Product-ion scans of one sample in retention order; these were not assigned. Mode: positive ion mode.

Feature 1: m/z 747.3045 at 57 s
693.339 ... 11, 585.319 ... 8, 549.230 ... 7, 531.218 ... 17, 405.187 ... 8, 387.176 ... 18, 369.166 ... 42, 351.155 ... 14, 340.158 ... 9, 339.155 ... 100, 261.145 ... 9, 256.081 ... 7, 244.118 ... 10, 238.071 ... 31, 220.061 ... 7, 208.060 ... 59, 176.071 ... 7, 132.102 ... 10

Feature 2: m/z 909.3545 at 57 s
549.229 ... 8, 531.217 ... 9, 405.187 ... 9, 387.176 ... 30, 369.166 ... 35, 351.155 ... 17, 340.158 ... 11, 339.155 ... 100, 261.144 ... 16, 256.082 ... 8, 244.118 ... 9, 238.071 ... 21, 220.060 ... 5, 208.060 ... 52, 198.112 ... 7, 176.071 ... 8, 132.102 ... 7, 110.060 ... 5

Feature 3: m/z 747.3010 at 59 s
693.338 ... 5, 549.227 ... 6, 531.218 ... 16, 405.187 ... 7, 387.176 ... 20, 369.165 ... 43, 351.155 ... 13, 340.159 ... 10, 339.155 ... 100, 261.144 ... 16, 256.081 ... 8, 244.118 ... 10, 238.071 ... 29, 220.060 ... 9, 208.060 ... 61, 198.112 ... 6, 176.070 ... 6, 132.102 ... 12

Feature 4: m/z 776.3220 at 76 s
776.326 ... 7, 741.305 ... 5, 740.303 ... 10, 723.297 ... 11, 722.293 ... 38, 705.286 ... 6, 704.283 ... 29, 692.283 ... 11, 680.281 ... 5, 657.286 ... 6, 656.282 ... 20, 638.273 ... 17, 626.272 ... 14, 615.275 ... 19, 614.272 ... 100, 496.161 ... 14, 414.155 ... 9, 261.144 ... 4

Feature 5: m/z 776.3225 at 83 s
758.311 ... 4, 740.306 ... 7, 723.298 ... 9, 722.293 ... 46, 705.286 ... 7, 704.283 ... 25, 692.282 ... 14, 656.283 ... 22, 638.273 ... 16, 626.272 ... 16, 615.275 ... 13, 614.272 ... 100, 597.246 ... 5, 496.161 ... 10, 414.156 ... 8

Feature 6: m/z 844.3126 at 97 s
844.314 ... 50, 714.243 ... 42, 686.246 ... 23, 683.198 ... 44, 672.231 ... 16, 528.177 ... 100, 497.135 ... 15, 486.152 ... 50, 468.142 ... 28, 430.092 ... 15, 413.090 ... 15, 412.083 ... 16, 356.078 ... 12, 325.036 ... 10, 314.103 ... 22, 217.119 ... 12, 187.108 ... 10, 166.086 ... 14

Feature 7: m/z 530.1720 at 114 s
406.135 ... 6, 280.104 ... 12, 263.097 ... 6, 262.093 ... 100, 229.155 ... 6, 227.139 ... 4, 213.123 ... 10, 202.072 ... 7, 201.123 ... 6, 187.108 ... 5, 129.102 ... 5

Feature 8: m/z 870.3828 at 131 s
627.281 ... 19, 626.278 ... 100, 608.267 ... 12, 598.285 ... 8, 570.277 ... 11, 513.194 ... 14, 495.183 ... 13, 414.198 ... 14, 398.167 ... 5, 397.208 ... 19, 369.212 ... 6, 369.177 ... 12, 358.197 ... 9, 326.171 ... 41, 301.114 ... 20, 245.113 ... 48, 230.113 ... 8, 213.087 ... 35

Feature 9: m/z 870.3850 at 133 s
627.279 ... 15, 626.278 ... 100, 608.266 ... 11, 598.281 ... 7, 570.277 ... 10, 513.195 ... 13, 495.184 ... 13, 414.198 ... 15, 397.208 ... 17, 369.214 ... 8, 369.177 ... 11, 358.198 ... 9, 326.171 ... 41, 301.114 ... 17, 245.113 ... 43, 230.113 ... 10, 213.087 ... 36, 185.129 ... 7

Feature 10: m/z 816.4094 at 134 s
501.230 ... 36, 484.203 ... 25, 483.219 ... 12, 456.209 ... 17, 414.199 ... 20, 403.219 ... 54, 402.162 ... 15, 386.203 ... 28, 316.187 ... 100, 315.130 ... 58, 301.151 ... 20, 298.176 ... 41, 219.134 ... 14, 214.119 ... 20, 211.144 ... 68, 201.087 ... 18, 186.124 ... 20, 183.149 ... 32

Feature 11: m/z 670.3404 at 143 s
342.185 ... 6, 341.182 ... 72, 312.155 ... 7, 244.129 ... 24, 187.108 ... 100, 155.081 ... 9

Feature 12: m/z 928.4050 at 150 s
397.244 ... 13, 379.234 ... 6, 369.250 ... 8, 325.187 ... 7, 297.192 ... 10, 284.160 ... 23, 266.150 ... 9, 229.174 ... 5, 228.171 ... 100, 212.103 ... 10, 211.144 ... 30, 183.149 ... 20

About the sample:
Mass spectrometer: Q Exactive
Sample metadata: run type: pooled QC; method: C18 reversed phase, positive mode DDA, Q Exactive
Title: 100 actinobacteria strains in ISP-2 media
